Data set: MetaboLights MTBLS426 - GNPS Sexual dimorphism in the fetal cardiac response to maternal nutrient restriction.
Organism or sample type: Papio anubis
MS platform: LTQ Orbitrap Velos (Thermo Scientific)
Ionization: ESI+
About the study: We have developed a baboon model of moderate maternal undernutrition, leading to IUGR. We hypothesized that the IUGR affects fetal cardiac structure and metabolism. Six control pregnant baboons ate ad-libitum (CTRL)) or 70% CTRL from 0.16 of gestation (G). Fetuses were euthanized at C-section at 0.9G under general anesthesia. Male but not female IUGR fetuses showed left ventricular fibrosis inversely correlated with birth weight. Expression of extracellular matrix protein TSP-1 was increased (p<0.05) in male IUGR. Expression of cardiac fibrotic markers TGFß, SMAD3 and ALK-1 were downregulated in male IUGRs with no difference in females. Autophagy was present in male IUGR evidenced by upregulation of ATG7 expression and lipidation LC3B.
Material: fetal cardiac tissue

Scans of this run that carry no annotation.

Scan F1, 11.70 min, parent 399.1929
BEGIN PEAKS
- (343.1300 100)
- (287.0672 47)
- (283.1094 13)
- (227.0468 10)
- (175.0147 6)
END PEAKS

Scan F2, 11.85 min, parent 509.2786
BEGIN PEAKS
- (491.3406 100)
- (453.0799 89)
- (397.2502 63)
- (492.3860 47)
- (465.8331 46)
- (472.8720 45)
- (467.2628 43)
- (464.1844 41)
- (420.3185 40)
- (477.3971 36)
- (335.2552 34)
- (407.1310 34)
- (451.2949 33)
- (457.2176 33)
END PEAKS

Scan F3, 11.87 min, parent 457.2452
BEGIN PEAKS
- (449.2097 100)
- (439.4604 78)
- (372.2511 66)
- (397.0684 44)
- (391.0440 43)
- (438.7355 40)
- (404.2829 40)
- (398.2921 33)
- (344.3493 22)
- (412.3716 21)
- (331.2088 21)
- (413.2557 20)
- (440.2123 20)
- (323.3280 18)
END PEAKS

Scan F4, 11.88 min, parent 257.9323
BEGIN PEAKS
- (243.1013 100)
- (257.9309 24)
- (239.1073 24)
- (110.9153 13)
- (102.9936 12)
- (153.9301 11)
END PEAKS

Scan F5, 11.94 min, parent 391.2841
BEGIN PEAKS
- (148.9720 100)
- (279.2218 86)
- (166.9672 31)
- (113.1199 28)
- (260.9319 14)
- (373.3931 11)
- (331.1924 7)
- (374.3400 4)
END PEAKS

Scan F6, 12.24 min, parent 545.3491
BEGIN PEAKS
- (478.4074 100)
- (479.2262 15)
- (472.7304 12)
- (503.2921 8)
- (498.7998 7)
- (536.6465 7)
- (463.1948 5)
END PEAKS

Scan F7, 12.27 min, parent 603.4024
BEGIN PEAKS
- (546.4664 100)
- (557.9965 65)
- (537.3467 37)
- (553.6966 20)
- (545.4070 12)
- (538.3556 7)
- (251.8273 6)
- (578.1086 5)
- (555.4847 5)
- (362.0972 5)
END PEAKS

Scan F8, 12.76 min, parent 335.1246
BEGIN PEAKS
- (317.3159 100)
- (195.0071 21)
- (290.6876 14)
- (318.3276 12)
- (307.3222 12)
- (233.1691 10)
- (167.0036 9)
- (289.2223 8)
- (305.2695 7)
- (138.0842 7)
- (277.1084 7)
- (211.1666 7)
- (227.9026 6)
- (304.3475 6)
END PEAKS

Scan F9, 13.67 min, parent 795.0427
BEGIN PEAKS
- (133.0859 100)
- (177.1121 27)
- (102.0673 20)
- (134.0892 12)
- (184.0733 10)
- (124.0808 8)
- (131.0701 7)
- (117.0909 7)
- (178.1155 6)
- (221.1379 5)
- (175.0966 4)
END PEAKS

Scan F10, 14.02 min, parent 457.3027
BEGIN PEAKS
- (199.0729 100)
- (299.1596 60)
- (307.8490 15)
- (444.2063 15)
- (141.9279 14)
- (190.8605 14)
- (234.0968 14)
- (258.1402 12)
END PEAKS

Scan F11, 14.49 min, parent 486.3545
BEGIN PEAKS
- (432.4501 100)
- (399.2828 72)
- (436.6618 52)
- (477.9746 25)
- (396.0965 9)
- (367.2868 6)
- (414.9307 5)
- (424.2344 5)
- (251.9326 4)
END PEAKS

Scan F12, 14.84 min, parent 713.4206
BEGIN PEAKS
- (216.0458 100)
- (499.3652 97)
- (298.2036 64)
- (581.5436 34)
- (538.4326 11)
- (500.4507 10)
- (416.3675 9)
- (158.9693 5)
END PEAKS

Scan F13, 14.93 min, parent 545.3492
BEGIN PEAKS
- (499.4813 100)
- (478.4368 54)
- (527.5798 44)
- (485.2430 39)
- (502.8036 36)
- (472.5487 33)
- (495.4383 30)
- (415.4857 30)
- (533.0492 23)
- (526.4619 20)
- (528.4760 19)
- (383.1379 18)
- (448.6851 16)
- (221.2065 16)
END PEAKS

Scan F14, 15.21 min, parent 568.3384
BEGIN PEAKS
- (502.7690 100)
- (497.0703 24)
- (184.0534 22)
- (550.4819 21)
END PEAKS

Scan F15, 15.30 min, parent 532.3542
BEGIN PEAKS
- (375.1719 100)
- (431.2341 87)
- (487.2970 33)
- (532.3544 5)
END PEAKS

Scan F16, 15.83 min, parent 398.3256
BEGIN PEAKS
- (339.3064 100)
- (237.2325 31)
- (283.2421 13)
- (219.2666 13)
- (269.2167 12)
- (85.0373 10)
- (255.2756 8)
- (241.1541 6)
- (156.9840 6)
- (380.3683 5)
- (227.1921 4)
- (163.0599 4)
END PEAKS

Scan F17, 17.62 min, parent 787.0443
BEGIN PEAKS
- (133.0858 100)
- (184.0730 65)
- (177.1119 40)
- (134.0891 13)
- (102.0673 12)
- (124.0804 8)
- (131.0701 7)
- (155.0988 7)
- (221.1383 7)
- (178.1151 6)
- (199.1251 6)
- (117.0908 5)
- (175.0962 5)
END PEAKS

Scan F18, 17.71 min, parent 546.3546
BEGIN PEAKS
- (184.0159 100)
- (528.4189 92)
- (529.3976 23)
- (475.0625 6)
END PEAKS

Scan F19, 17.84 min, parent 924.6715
BEGIN PEAKS
- (725.5573 100)
- (724.5715 62)
- (723.6219 16)
- (907.8055 10)
- (906.7249 10)
- (397.3298 6)
- (681.5506 6)
- (313.3386 5)
- (399.3405 4)
END PEAKS

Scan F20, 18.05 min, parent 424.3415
BEGIN PEAKS
- (245.2386 100)
- (263.2490 76)
- (365.3237 75)
- (407.4572 57)
- (406.3224 48)
- (269.1455 33)
- (175.1802 29)
- (309.2903 28)
- (283.2283 28)
- (165.1517 27)
- (281.2742 25)
- (147.0472 25)
- (241.1039 24)
- (179.1893 24)
END PEAKS

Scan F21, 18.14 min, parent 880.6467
BEGIN PEAKS
- (681.5470 100)
- (680.5769 65)
- (863.7811 16)
- (679.6788 14)
- (862.7701 11)
- (636.6331 4)
END PEAKS

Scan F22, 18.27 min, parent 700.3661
BEGIN PEAKS
- (425.4248 100)
- (341.3473 90)
- (515.4824 41)
- (610.4863 36)
- (593.4586 26)
- (682.4943 18)
- (592.4622 15)
- (526.4879 13)
- (664.4923 8)
- (508.3549 7)
- (641.7311 4)
END PEAKS

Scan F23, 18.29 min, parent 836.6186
BEGIN PEAKS
- (637.4528 100)
- (636.4539 62)
- (651.6790 39)
- (635.5934 16)
- (819.6606 16)
- (818.6313 12)
- (593.4506 4)
END PEAKS

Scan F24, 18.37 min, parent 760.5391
BEGIN PEAKS
- (183.9924 100)
- (561.3828 97)
- (725.5862 55)
- (543.3890 50)
- (742.5019 26)
- (575.4954 14)
- (499.4821 11)
- (503.4814 10)
- (367.2640 10)
- (455.3574 9)
- (323.2302 8)
- (701.5051 8)
- (724.7576 7)
- (411.3801 7)
END PEAKS

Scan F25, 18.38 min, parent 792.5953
BEGIN PEAKS
- (133.0859 100)
- (184.0732 61)
- (134.0892 24)
- (177.1118 20)
- (90.0628 8)
- (135.0899 7)
- (178.1156 6)
- (131.0707 5)
END PEAKS

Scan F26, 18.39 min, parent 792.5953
BEGIN PEAKS
- (593.4557 100)
- (592.4610 75)
- (591.4078 18)
- (607.6413 17)
- (775.6845 13)
- (774.5720 11)
- (651.6677 7)
- (606.7327 4)
END PEAKS

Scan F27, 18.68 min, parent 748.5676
BEGIN PEAKS
- (184.0732 100)
- (133.0859 83)
- (134.0892 23)
- (177.1120 18)
- (90.0628 7)
- (178.1152 6)
- (135.0899 6)
END PEAKS

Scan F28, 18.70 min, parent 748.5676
BEGIN PEAKS
- (549.4224 100)
- (548.3983 70)
- (547.4579 20)
- (731.5950 17)
- (730.5190 15)
- (563.4242 9)
- (184.0519 6)
- (712.4180 5)
END PEAKS

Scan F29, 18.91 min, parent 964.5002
BEGIN PEAKS
- (946.6113 100)
- (779.6426 96)
- (341.2954 58)
- (589.5867 21)
- (928.6005 19)
- (932.6397 18)
- (425.2250 18)
- (661.5880 16)
- (945.9474 15)
- (421.3263 14)
- (761.6971 13)
- (930.5417 11)
- (704.5049 11)
- (669.5809 11)
END PEAKS

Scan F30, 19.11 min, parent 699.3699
BEGIN PEAKS
- (184.0729 100)
- (595.3826 14)
- (185.0770 12)
- (660.7867 6)
- (282.2868 5)
- (342.3061 5)
- (585.0578 5)
- (439.5142 5)
- (576.0900 5)
- (689.8147 5)
- (163.1135 5)
- (421.4019 5)
- (95.9843 5)
- (370.2794 4)
END PEAKS

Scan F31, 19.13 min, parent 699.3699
BEGIN PEAKS
- (681.6769 100)
- (184.0490 67)
- (514.5049 53)
- (640.5685 51)
- (641.6517 49)
- (595.5226 46)
- (639.6066 39)
- (439.4807 39)
- (682.7888 39)
- (612.6530 31)
- (558.5786 27)
- (667.0989 25)
- (663.5923 22)
- (623.6539 19)
END PEAKS

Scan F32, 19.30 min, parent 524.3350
BEGIN PEAKS
- (183.9921 100)
- (506.4104 32)
- (417.3660 10)
- (185.0057 8)
- (186.0530 6)
END PEAKS

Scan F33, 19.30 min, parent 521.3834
BEGIN PEAKS
- (133.0858 100)
- (177.1119 31)
- (102.0673 21)
- (124.0806 16)
- (184.0736 7)
- (110.0596 6)
- (146.0931 5)
- (104.1065 5)
- (155.0989 5)
- (131.0712 4)
END PEAKS

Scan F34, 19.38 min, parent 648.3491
BEGIN PEAKS
- (463.3416 100)
- (184.0730 99)
- (457.2920 15)
- (507.3268 11)
- (555.2683 9)
- (197.0806 7)
- (435.3104 5)
- (267.2677 4)
- (341.3051 4)
- (95.0853 4)
END PEAKS

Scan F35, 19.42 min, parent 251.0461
BEGIN PEAKS
- (233.1718 100)
- (195.1393 31)
- (215.2319 30)
- (125.0832 15)
- (187.0906 13)
- (175.1355 13)
- (123.1245 13)
- (205.1672 8)
- (127.0779 7)
- (165.1540 7)
- (151.1476 7)
- (193.1704 7)
- (189.1844 6)
- (109.0239 6)
END PEAKS

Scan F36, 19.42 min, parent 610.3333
BEGIN PEAKS
- (426.3293 100)
- (425.3257 15)
- (184.0730 14)
- (159.0651 6)
- (342.3080 5)
END PEAKS

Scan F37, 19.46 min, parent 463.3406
BEGIN PEAKS
- (445.4072 100)
- (267.3053 65)
- (178.9663 30)
- (197.0272 24)
- (446.3335 23)
- (356.3527 17)
- (123.0180 17)
- (137.1107 16)
- (454.7234 16)
- (193.1337 16)
- (427.4004 14)
- (111.1258 10)
- (428.3181 10)
- (403.2777 9)
END PEAKS

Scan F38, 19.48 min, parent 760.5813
BEGIN PEAKS
- (183.9978 100)
- (742.5250 23)
- (710.4352 22)
- (575.5456 9)
- (701.5908 8)
- (743.5170 6)
- (700.8692 5)
- (728.4583 5)
END PEAKS

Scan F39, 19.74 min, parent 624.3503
BEGIN PEAKS
- (439.4466 100)
- (606.4724 40)
- (483.4294 13)
- (184.1028 9)
- (425.3719 8)
END PEAKS

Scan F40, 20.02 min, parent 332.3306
BEGIN PEAKS
- (240.2556 100)
- (291.1987 34)
- (91.0978 22)
- (300.2756 14)
- (222.1084 12)
- (314.1938 10)
- (251.2811 9)
- (315.3578 8)
- (287.2693 8)
- (234.1588 6)
- (122.0431 5)
- (195.2214 5)
- (263.7781 5)
- (178.0972 5)
END PEAKS

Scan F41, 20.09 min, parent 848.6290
BEGIN PEAKS
- (133.0858 100)
- (177.1119 24)
- (184.0730 14)
- (131.0701 5)
- (175.0964 4)
END PEAKS

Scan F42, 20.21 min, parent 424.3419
BEGIN PEAKS
- (407.3568 100)
- (365.3358 32)
- (406.3334 19)
- (263.2656 13)
- (364.2463 8)
- (137.1117 8)
- (165.1974 6)
- (269.2668 6)
- (415.4511 6)
- (281.2668 5)
- (267.2098 5)
- (309.3778 5)
- (366.3189 5)
- (221.2329 5)
END PEAKS

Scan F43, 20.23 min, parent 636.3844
BEGIN PEAKS
- (184.0157 100)
- (451.3786 20)
- (618.4977 14)
- (495.5175 12)
- (482.4470 5)
- (538.5309 5)
END PEAKS

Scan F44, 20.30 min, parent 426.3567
BEGIN PEAKS
- (367.3299 100)
- (265.2353 36)
- (283.1841 29)
- (269.1693 23)
- (297.2788 21)
- (255.2179 20)
- (247.2811 20)
- (311.2492 14)
- (325.2698 12)
- (241.1655 10)
- (408.3954 7)
- (156.9630 7)
- (227.1514 6)
- (135.1085 5)
END PEAKS

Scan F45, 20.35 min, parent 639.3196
BEGIN PEAKS
- (611.3961 100)
- (583.2933 14)
- (621.4296 11)
- (369.1866 10)
END PEAKS

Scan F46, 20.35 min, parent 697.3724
BEGIN PEAKS
- (184.0730 100)
- (639.3193 42)
- (514.3568 25)
- (512.4032 22)
- (611.3256 22)
- (513.3546 17)
- (369.1808 16)
- (610.3297 15)
- (610.2698 8)
- (185.0767 7)
- (406.3870 6)
- (510.9986 6)
- (197.0141 6)
- (152.1194 5)
END PEAKS

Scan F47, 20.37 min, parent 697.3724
BEGIN PEAKS
- (639.4400 100)
- (512.4814 36)
- (638.6531 20)
- (679.6174 17)
- (599.6069 15)
- (610.4316 14)
- (611.4947 12)
- (637.6669 10)
- (680.6230 9)
- (513.4667 7)
- (511.5450 6)
- (573.6156 6)
- (556.5253 6)
- (184.0342 5)
END PEAKS

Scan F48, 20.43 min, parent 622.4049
BEGIN PEAKS
- (184.0077 100)
- (496.3987 21)
- (604.4326 11)
- (392.4297 9)
- (481.5172 7)
END PEAKS

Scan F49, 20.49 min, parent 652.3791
BEGIN PEAKS
- (467.4167 100)
- (634.4850 38)
- (602.4482 21)
- (511.5054 6)
- (390.3539 5)
END PEAKS

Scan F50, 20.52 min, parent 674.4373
BEGIN PEAKS
- (184.0171 100)
- (489.4332 54)
- (656.4871 39)
- (587.4534 38)
- (615.4680 37)
- (612.6447 11)
- (420.3913 10)
- (364.3515 9)
- (642.5620 8)
- (434.2488 7)
- (584.4879 7)
- (631.4684 7)
- (490.4666 6)
- (311.1911 6)
END PEAKS

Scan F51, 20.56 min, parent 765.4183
BEGIN PEAKS
- (184.0730 100)
- (283.0177 21)
- (185.0772 11)
- (741.9797 10)
- (566.8773 9)
- (505.3945 8)
- (551.3403 8)
- (537.0627 7)
- (611.7195 7)
- (148.8524 7)
END PEAKS

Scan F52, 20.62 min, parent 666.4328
BEGIN PEAKS
- (616.5037 100)
- (481.4158 76)
- (648.4705 37)
- (184.0133 29)
- (525.5178 13)
- (634.5392 5)
- (467.5111 4)
END PEAKS

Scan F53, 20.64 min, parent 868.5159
BEGIN PEAKS
- (499.4789 100)
- (453.3819 98)
- (850.6707 89)
- (654.5284 85)
- (371.2682 73)
- (298.1933 67)
- (581.5016 37)
- (216.0790 37)
- (809.6889 35)
- (821.6819 34)
- (683.7366 28)
- (808.6764 18)
- (783.6235 17)
- (700.0786 15)
END PEAKS

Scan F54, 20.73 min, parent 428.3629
BEGIN PEAKS
- (369.4008 100)
- (368.3046 72)
- (270.1386 36)
- (267.2966 27)
- (266.2975 24)
- (410.4381 23)
- (312.2900 22)
- (313.2467 15)
- (341.2607 14)
- (285.2163 12)
- (248.2636 12)
- (257.2126 12)
- (411.3759 11)
- (111.1391 11)
END PEAKS

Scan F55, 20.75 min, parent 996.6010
BEGIN PEAKS
- (782.6054 100)
- (581.4623 99)
- (864.7643 25)
- (298.2038 25)
- (499.3443 19)
- (978.7098 9)
- (216.1310 5)
- (699.5825 5)
END PEAKS

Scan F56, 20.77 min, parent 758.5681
BEGIN PEAKS
- (183.9888 100)
- (740.5873 12)
- (699.5704 11)
- (496.4053 6)
- (573.5966 4)
- (617.5797 4)
END PEAKS

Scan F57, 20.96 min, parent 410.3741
BEGIN PEAKS
- (350.3849 100)
- (392.4505 13)
- (351.3876 8)
- (393.4497 8)
- (369.2060 5)
END PEAKS

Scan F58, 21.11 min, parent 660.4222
BEGIN PEAKS
- (184.0020 100)
- (601.5700 35)
- (642.4783 24)
- (519.5273 12)
- (600.6781 11)
- (390.3960 6)
- (573.5487 5)
- (628.5549 5)
- (475.5595 5)
- (502.5054 5)
- (449.6608 4)
- (559.4684 4)
END PEAKS

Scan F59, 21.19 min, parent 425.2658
BEGIN PEAKS
- (367.2868 100)
- (265.3271 27)
- (408.4451 22)
- (407.4078 21)
- (311.2180 19)
- (283.2703 19)
- (297.1549 18)
- (255.2657 18)
- (269.2206 16)
- (365.2572 16)
- (247.2240 14)
- (241.2259 9)
- (267.2688 7)
- (322.3369 6)
END PEAKS

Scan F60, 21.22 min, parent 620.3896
BEGIN PEAKS
- (184.0293 100)
- (479.4162 71)
- (602.4505 26)
- (565.3608 16)
- (364.4082 13)
- (603.4824 9)
- (555.3386 7)
- (562.5859 5)
- (577.5267 5)
- (522.5237 4)
END PEAKS

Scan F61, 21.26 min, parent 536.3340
BEGIN PEAKS
- (364.3446 100)
- (518.4726 13)
- (519.4124 10)
- (173.0199 6)
END PEAKS

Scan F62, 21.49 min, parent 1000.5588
BEGIN PEAKS
- (982.7913 100)
- (740.7637 30)
- (870.6810 27)
- (772.6238 24)
- (709.5660 22)
- (425.3580 22)
- (684.5629 17)
- (955.8199 17)
- (685.5453 15)
- (925.1219 14)
- (941.7866 14)
- (327.3111 14)
- (880.7318 13)
- (908.6072 13)
END PEAKS

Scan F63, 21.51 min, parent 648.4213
BEGIN PEAKS
- (184.0333 100)
- (522.5106 44)
- (463.3700 36)
- (550.5204 35)
- (630.5173 22)
- (390.4409 7)
- (341.3704 6)
- (507.5864 6)
- (616.5522 5)
- (605.5090 5)
END PEAKS

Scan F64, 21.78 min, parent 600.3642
BEGIN PEAKS
- (390.3562 100)
- (364.3165 30)
- (582.5452 22)
- (459.4469 20)
- (211.0512 8)
- (541.5339 8)
- (583.5714 6)
END PEAKS

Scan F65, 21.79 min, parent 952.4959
BEGIN PEAKS
- (341.3049 100)
- (184.0732 52)
- (549.3812 25)
- (425.3255 24)
- (395.3159 24)
- (310.3093 11)
- (163.0749 9)
- (173.0200 8)
- (155.0106 8)
- (519.3647 7)
- (191.0732 6)
- (586.4645 6)
- (111.9008 6)
- (718.6567 6)
END PEAKS

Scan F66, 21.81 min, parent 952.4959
BEGIN PEAKS
- (934.6605 100)
- (341.3049 96)
- (425.4998 55)
- (811.6050 51)
- (519.4993 34)
- (642.5597 25)
- (834.6791 25)
- (916.6377 24)
- (549.5309 20)
- (893.6029 19)
- (920.7452 18)
- (591.5161 18)
- (464.3997 17)
- (635.6448 16)
END PEAKS

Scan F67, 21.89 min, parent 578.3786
BEGIN PEAKS
- (184.0506 100)
- (437.3954 26)
- (364.3442 23)
- (560.4974 19)
- (338.1700 6)
- (561.5775 4)
END PEAKS

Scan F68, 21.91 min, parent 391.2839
BEGIN PEAKS
- (149.0231 100)
- (391.2811 57)
- (293.3031 39)
- (167.0009 17)
- (148.9909 13)
- (104.9047 4)
- (308.1071 4)
- (188.9234 4)
- (227.1982 4)
END PEAKS

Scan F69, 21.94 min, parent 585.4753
BEGIN PEAKS
- (133.0858 100)
- (177.1120 33)
- (372.2305 24)
- (134.0892 22)
- (371.2275 22)
- (178.1153 10)
- (221.1380 5)
- (327.2008 4)
END PEAKS

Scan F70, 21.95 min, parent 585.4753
BEGIN PEAKS
- (372.2880 100)
- (371.2965 91)
- (568.5648 35)
- (567.7621 5)
- (177.0920 4)
END PEAKS

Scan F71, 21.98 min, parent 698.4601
BEGIN PEAKS
- (184.0731 100)
- (439.3416 50)
- (341.3048 28)
- (557.3718 7)
- (608.3871 6)
- (515.3665 4)
END PEAKS

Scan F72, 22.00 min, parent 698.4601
BEGIN PEAKS
- (649.5164 100)
- (680.4698 92)
- (664.5457 77)
- (557.5222 71)
- (439.4610 51)
- (648.6188 32)
- (666.5731 29)
- (341.3284 29)
- (184.0297 24)
- (639.4582 22)
- (513.5568 21)
- (608.5837 20)
- (681.5922 19)
- (626.4529 18)
END PEAKS

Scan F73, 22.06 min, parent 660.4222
BEGIN PEAKS
- (184.0119 100)
- (642.3955 34)
- (601.4820 24)
- (519.4886 9)
- (477.5046 7)
- (600.3950 6)
- (617.3905 6)
- (628.6141 6)
- (643.5995 4)
END PEAKS

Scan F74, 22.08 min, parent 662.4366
BEGIN PEAKS
- (184.0109 100)
- (564.5964 27)
- (644.5623 17)
- (521.5470 11)
- (603.5257 10)
- (477.5551 8)
- (630.7148 5)
- (341.3080 4)
END PEAKS

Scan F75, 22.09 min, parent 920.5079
BEGIN PEAKS
- (184.0731 100)
- (341.3047 41)
- (589.4078 13)
- (661.4267 9)
- (155.0100 9)
- (425.3253 7)
- (201.0908 6)
- (735.4677 5)
- (631.4188 5)
- (257.1178 4)
- (643.4019 4)
- (310.3076 4)
- (613.4061 4)
- (435.8286 4)
END PEAKS

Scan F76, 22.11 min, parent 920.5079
BEGIN PEAKS
- (902.6683 100)
- (341.3902 48)
- (735.4922 30)
- (779.6262 28)
- (589.6050 26)
- (884.5939 25)
- (675.5974 23)
- (802.6872 23)
- (886.7098 19)
- (595.6412 16)
- (631.6458 15)
- (661.6317 14)
- (730.7946 14)
- (613.6035 13)
END PEAKS

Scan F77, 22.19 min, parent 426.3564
BEGIN PEAKS
- (367.2990 100)
- (265.2813 38)
- (283.1827 35)
- (297.1655 32)
- (311.2625 29)
- (269.1405 26)
- (247.2110 24)
- (255.2169 17)
- (241.2128 12)
- (408.3863 11)
- (368.2925 8)
- (409.3905 8)
- (227.1280 7)
- (156.9631 7)
END PEAKS

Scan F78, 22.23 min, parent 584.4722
BEGIN PEAKS
- (371.2638 100)
- (567.5253 31)
- (541.4317 10)
- (566.3621 6)
END PEAKS

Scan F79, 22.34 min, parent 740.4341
BEGIN PEAKS
- (184.0732 100)
- (557.3845 15)
- (555.3995 13)
- (681.3814 9)
- (341.3032 7)
- (622.4079 5)
- (262.9951 5)
- (313.2703 4)
END PEAKS

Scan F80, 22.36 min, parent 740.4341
BEGIN PEAKS
- (722.4671 100)
- (599.5197 95)
- (681.5380 85)
- (622.5497 38)
- (555.4634 33)
- (184.0320 31)
- (723.4382 29)
- (668.5694 27)
- (653.4573 27)
- (697.4664 27)
- (708.5491 26)
- (656.6096 21)
- (341.3047 20)
- (392.3546 17)
END PEAKS

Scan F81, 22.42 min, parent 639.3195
BEGIN PEAKS
- (611.4612 100)
- (583.3917 28)
- (498.4683 13)
- (621.5222 10)
- (369.3740 9)
- (581.6715 5)
END PEAKS

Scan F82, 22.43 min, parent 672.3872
BEGIN PEAKS
- (184.0731 100)
- (489.3547 87)
- (613.3478 34)
- (146.9817 10)
- (395.3154 10)
- (531.3646 9)
- (234.0526 8)
- (439.3405 7)
- (191.0701 7)
- (341.3040 7)
- (441.3487 6)
- (467.3759 6)
- (574.4091 5)
END PEAKS

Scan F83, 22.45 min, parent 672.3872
BEGIN PEAKS
- (613.5157 100)
- (654.5500 32)
- (531.4232 22)
- (439.4831 13)
- (655.6555 12)
- (184.0752 11)
- (489.5451 7)
- (562.5010 7)
- (622.5777 5)
- (574.6497 5)
- (234.1509 4)
END PEAKS

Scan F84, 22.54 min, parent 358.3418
BEGIN PEAKS
- (340.3292 100)
- (341.2288 58)
- (245.1709 38)
- (298.3433 22)
- (281.2520 22)
- (214.1081 21)
- (344.3428 13)
- (313.2951 13)
- (115.0147 12)
- (99.0675 12)
- (209.1736 11)
- (322.2519 10)
- (330.1644 8)
- (95.1268 6)
END PEAKS

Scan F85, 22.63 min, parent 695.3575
BEGIN PEAKS
- (184.0731 100)
- (185.0766 11)
- (341.3051 6)
- (469.0974 4)
END PEAKS

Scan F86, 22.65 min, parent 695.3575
BEGIN PEAKS
- (677.6456 100)
- (184.1028 63)
- (554.5690 51)
- (635.4921 48)
- (597.6164 42)
- (663.6443 39)
- (686.2417 27)
- (510.4916 26)
- (676.6192 25)
- (341.3286 19)
- (492.5102 19)
- (659.6105 17)
- (651.8696 16)
- (636.4893 15)
END PEAKS

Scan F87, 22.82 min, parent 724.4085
BEGIN PEAKS
- (184.0731 100)
- (361.2736 23)
- (341.3028 12)
- (364.2607 8)
- (203.1805 5)
- (266.2859 5)
- (581.2371 5)
- (541.3871 5)
- (95.0858 5)
- (637.3601 4)
END PEAKS

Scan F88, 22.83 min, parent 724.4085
BEGIN PEAKS
- (364.4138 100)
- (706.6323 51)
- (361.3946 30)
- (675.6002 23)
- (665.5105 22)
- (539.5850 22)
- (583.6034 18)
- (692.6781 18)
- (637.4772 17)
- (183.9657 17)
- (705.9324 16)
- (626.6211 15)
- (638.4672 11)
- (690.6166 10)
END PEAKS

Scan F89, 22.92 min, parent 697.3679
BEGIN PEAKS
- (581.2421 100)
- (184.0729 46)
- (525.1754 31)
- (637.3010 25)
- (512.4053 12)
- (393.0838 9)
- (342.3144 8)
- (615.8179 6)
- (654.1977 6)
- (464.4205 6)
- (172.0110 5)
- (187.2309 5)
- (93.9186 5)
- (202.1702 5)
END PEAKS

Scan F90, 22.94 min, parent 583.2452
BEGIN PEAKS
- (583.2478 100)
- (527.1855 47)
- (526.1832 12)
- (395.0909 7)
- (394.0895 7)
- (471.1229 4)
- (393.0855 3)
- (338.0264 3)
- (470.1210 2)
- (339.0286 2)
- (337.0240 2)
END PEAKS

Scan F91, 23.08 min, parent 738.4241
BEGIN PEAKS
- (720.5900 100)
- (597.6297 73)
- (553.5336 64)
- (679.6453 32)
- (184.1389 29)
- (651.5692 26)
- (688.5724 24)
- (706.5561 22)
- (640.4858 18)
- (637.5472 17)
- (341.4237 15)
- (420.1538 15)
- (678.6348 14)
- (622.5179 13)
END PEAKS
